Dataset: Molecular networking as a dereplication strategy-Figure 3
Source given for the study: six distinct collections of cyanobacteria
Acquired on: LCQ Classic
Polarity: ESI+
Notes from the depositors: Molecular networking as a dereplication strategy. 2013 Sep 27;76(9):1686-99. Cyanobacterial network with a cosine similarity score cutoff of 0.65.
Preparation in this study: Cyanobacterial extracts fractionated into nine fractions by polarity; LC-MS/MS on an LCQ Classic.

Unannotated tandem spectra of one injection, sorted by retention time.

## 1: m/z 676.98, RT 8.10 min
mzs: [640.89, 438.83, 402.90, 452.76, 462.80, 658.97, 385.82, 214.63, 434.88, 619.86, 426.68, 197.79, 623.06, 402.24]
intensities: [100, 71, 68, 21, 21, 15, 13, 10, 10, 9, 8, 8, 7, 6]

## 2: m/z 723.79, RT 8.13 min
mzs: [678.00, 678.86, 705.15, 676.71, 690.97, 654.90, 314.30, 665.41, 648.06, 643.43, 504.30, 642.63, 671.92]
intensities: [100, 69, 10, 6, 6, 5, 4, 4, 4, 2, 2, 2, 2]

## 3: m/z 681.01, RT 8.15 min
mzs: [642.90, 442.83, 404.79, 441.30, 663.12, 546.14, 644.90, 600.09, 439.06, 214.64, 425.68, 466.65, 567.85, 626.57]
intensities: [100, 38, 27, 24, 21, 19, 18, 14, 14, 14, 12, 12, 10, 9]

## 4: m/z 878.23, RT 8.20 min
mzs: [775.27, 830.27, 831.30, 609.10, 724.14, 832.30, 878.26, 676.18, 725.13, 610.12, 833.30, 822.81, 829.65, 677.15]
intensities: [100, 96, 19, 16, 14, 12, 8, 6, 4, 4, 2, 2, 1, 1]

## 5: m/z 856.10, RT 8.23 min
mzs: [452.13, 404.89, 838.01, 531.84, 537.08, 483.93, 768.88, 286.60, 308.72, 796.99, 586.87, 822.15, 357.03, 324.92]
intensities: [100, 97, 51, 39, 33, 32, 24, 20, 19, 16, 13, 13, 13, 12]

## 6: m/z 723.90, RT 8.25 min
mzs: [678.89, 680.95, 609.09, 630.70, 705.73, 675.92, 503.61, 439.37]
intensities: [100, 23, 22, 20, 20, 17, 12, 7]

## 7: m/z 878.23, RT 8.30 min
mzs: [830.27, 775.26, 724.16, 609.05, 832.31, 831.20, 878.22, 676.24, 610.12, 860.30, 725.12, 776.20, 833.16, 829.56]
intensities: [100, 96, 17, 16, 16, 16, 8, 7, 3, 3, 2, 2, 2, 1]

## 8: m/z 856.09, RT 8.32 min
mzs: [452.17, 531.93, 404.86, 536.94, 838.20, 483.93, 644.01, 324.86, 356.76, 786.54, 451.56, 741.36, 614.06, 376.68]
intensities: [100, 69, 42, 34, 32, 28, 17, 17, 16, 12, 12, 10, 7, 7]

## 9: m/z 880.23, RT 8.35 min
mzs: [776.32, 831.29, 832.31, 777.30, 775.38, 830.36, 833.31, 880.21, 725.23, 834.29, 861.26, 610.10, 611.12, 609.08]
intensities: [100, 59, 41, 28, 26, 18, 11, 11, 10, 8, 6, 6, 6, 5]

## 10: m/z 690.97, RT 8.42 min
mzs: [654.86, 452.81, 416.80, 476.71, 672.89, 435.04, 214.77, 440.72, 210.72, 633.77, 448.83, 197.77, 662.95, 412.98]
intensities: [100, 73, 40, 36, 24, 20, 20, 18, 18, 17, 12, 8, 7, 7]

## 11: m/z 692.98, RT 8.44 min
mzs: [454.78, 656.89, 452.83, 654.95, 478.85, 418.88, 453.92, 674.80, 416.81, 635.89, 214.86, 655.98, 434.89, 238.66]
intensities: [100, 82, 45, 41, 37, 29, 29, 26, 25, 25, 22, 21, 19, 15]

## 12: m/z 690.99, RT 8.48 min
mzs: [452.81, 654.87, 476.76, 416.85, 448.81, 434.97, 214.80, 440.75, 238.85, 633.84, 672.83, 636.92, 210.75, 435.81]
intensities: [100, 100, 52, 38, 32, 20, 18, 15, 15, 14, 14, 8, 7, 7]

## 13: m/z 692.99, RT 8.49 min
mzs: [656.89, 454.92, 452.84, 655.87, 478.77, 654.86, 214.80, 416.83, 454.08, 635.87, 418.89, 674.89, 434.85, 450.82]
intensities: [100, 75, 61, 51, 51, 50, 35, 30, 30, 29, 29, 26, 26, 19]

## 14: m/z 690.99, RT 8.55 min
mzs: [654.88, 452.81, 416.81, 476.76, 448.87, 440.78, 238.76, 214.80, 434.91, 633.85, 672.87, 210.77, 197.81, 435.90]
intensities: [100, 68, 43, 35, 20, 15, 14, 13, 12, 12, 10, 9, 5, 5]

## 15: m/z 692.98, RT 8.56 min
mzs: [656.90, 454.79, 654.84, 478.74, 452.79, 655.94, 416.89, 674.84, 214.86, 418.90, 635.80, 450.87, 434.93, 238.77]
intensities: [100, 94, 74, 59, 57, 56, 35, 33, 32, 31, 28, 27, 25, 25]

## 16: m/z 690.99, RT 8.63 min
mzs: [654.86, 452.83, 476.77, 416.86, 434.84, 440.78, 633.87, 214.85, 448.83, 672.90, 636.91, 210.72, 238.73, 399.83]
intensities: [100, 91, 38, 31, 26, 22, 20, 20, 17, 13, 12, 10, 10, 5]

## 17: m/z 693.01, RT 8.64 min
mzs: [656.89, 454.85, 654.83, 478.75, 452.87, 418.95, 674.85, 416.85, 214.78, 635.85, 655.91, 450.82, 440.78, 210.83]
intensities: [100, 65, 39, 39, 37, 26, 23, 23, 21, 21, 17, 17, 16, 12]

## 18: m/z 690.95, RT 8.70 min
mzs: [452.81, 654.86, 476.78, 416.88, 214.66, 672.82, 448.83, 633.91, 434.83, 238.70, 210.85, 197.80, 440.84, 399.76]
intensities: [100, 91, 37, 33, 20, 20, 15, 13, 12, 10, 10, 9, 9, 6]

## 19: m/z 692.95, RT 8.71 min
mzs: [656.87, 454.87, 654.88, 452.87, 478.80, 416.93, 635.92, 418.89, 655.81, 453.96, 674.84, 450.84, 638.98, 434.89]
intensities: [100, 49, 29, 26, 25, 16, 12, 12, 11, 11, 11, 10, 10, 9]

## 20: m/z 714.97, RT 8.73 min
mzs: [679.02, 677.09, 678.10, 635.11]
intensities: [100, 62, 60, 2]

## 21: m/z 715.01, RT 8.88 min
mzs: [679.05, 677.10, 678.10, 635.25]
intensities: [100, 39, 31, 1]

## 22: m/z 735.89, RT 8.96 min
mzs: [690.90, 503.75, 603.24, 686.82, 708.17, 705.72, 624.21, 520.45, 244.90, 564.09, 604.52, 675.97]
intensities: [100, 26, 12, 9, 8, 8, 6, 5, 4, 4, 4, 2]

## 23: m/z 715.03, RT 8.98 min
mzs: [679.02, 677.10, 678.13, 635.14]
intensities: [100, 53, 39, 1]

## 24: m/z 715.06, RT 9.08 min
mzs: [679.01, 677.05, 678.05, 634.47]
intensities: [100, 65, 47, 1]

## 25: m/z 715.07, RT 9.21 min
mzs: [679.01, 677.01, 678.04, 633.00, 698.52, 648.37]
intensities: [100, 60, 43, 1, 1, 1]

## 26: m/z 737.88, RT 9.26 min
mzs: [692.85, 691.93, 654.90, 656.88, 416.98, 691.25, 655.67, 419.19, 440.07, 498.57, 699.96, 254.99, 657.89, 719.71]
intensities: [100, 16, 13, 9, 6, 6, 6, 5, 5, 5, 4, 4, 4, 4]

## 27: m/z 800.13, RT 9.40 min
mzs: [782.14, 556.85, 442.10, 424.07, 753.34, 584.04, 529.81, 711.18, 430.77, 429.90, 709.35, 601.38, 344.76, 494.94]
intensities: [100, 24, 19, 16, 14, 12, 9, 9, 9, 7, 6, 6, 5, 5]

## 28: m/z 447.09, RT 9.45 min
mzs: [311.03, 154.86, 210.78, 192.71, 236.96, 195.27, 234.76, 292.61, 134.20, 162.88, 136.79]
intensities: [100, 12, 11, 7, 4, 2, 1, 1, 1, 1, 1]

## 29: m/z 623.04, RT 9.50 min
mzs: [408.86, 214.77, 452.80, 434.88, 210.81, 380.98, 238.74, 605.00, 384.83, 197.84, 199.86, 192.81, 323.04, 566.01]
intensities: [100, 52, 43, 33, 27, 26, 23, 21, 12, 11, 10, 9, 7, 7]

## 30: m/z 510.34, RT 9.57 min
mzs: [285.35, 305.31, 429.26, 450.04, 315.65, 304.03, 284.63, 286.21, 430.09, 374.38, 306.09, 333.60, 292.92, 317.10]
intensities: [100, 70, 67, 9, 8, 7, 6, 6, 6, 5, 5, 5, 4, 4]
